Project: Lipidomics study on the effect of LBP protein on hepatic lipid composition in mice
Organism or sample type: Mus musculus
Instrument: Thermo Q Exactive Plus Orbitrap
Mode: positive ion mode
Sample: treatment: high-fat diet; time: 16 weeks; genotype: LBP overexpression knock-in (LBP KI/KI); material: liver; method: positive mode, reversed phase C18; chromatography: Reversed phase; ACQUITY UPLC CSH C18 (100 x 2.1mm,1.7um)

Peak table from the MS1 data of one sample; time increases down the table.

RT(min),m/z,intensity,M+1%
11.96,802.577,2.1e5,49
11.96,596.602,1.4e5,-
11.96,824.558,1.1e5,-
11.96,340.933,6.6e4,-
12.01,748.626,2.6e5,49
12.01,629.516,2.3e5,36
12.03,876.806,4.6e5,57
12.03,880.837,1.7e5,-
12.03,881.762,1.5e5,-
12.03,850.790,1.3e5,46
12.06,565.570,1.4e5,45
12.06,587.551,1.0e5,-
12.08,799.674,2.7e5,-
12.10,691.532,1.2e6,46
12.10,686.577,7.1e5,51
12.10,707.506,4.4e5,61
12.10,502.499,2.2e5,-
12.10,774.638,1.7e5,49
12.10,1211.754,1.6e5,67
12.10,738.629,1.6e5,-
12.10,1189.774,1.2e5,60
12.10,440.871,1.2e5,-
12.10,492.887,9.9e4,-
12.10,602.527,6.2e4,-
12.10,755.585,6.2e4,-
12.10,317.146,6.1e4,-
12.13,538.570,3.9e5,-
12.13,567.622,3.6e5,-
12.13,581.638,3.3e5,-
12.13,743.584,3.0e5,50
12.13,539.567,2.2e5,-
12.13,1206.800,2.0e5,77
12.13,824.658,1.8e5,55
12.13,380.216,1.2e5,-
12.13,1233.738,8.6e4,94
12.13,759.556,8.5e4,-
12.13,331.162,7.5e4,-
12.13,261.133,6.8e4,-
12.15,782.609,1.6e5,-
12.15,294.867,8.9e4,-
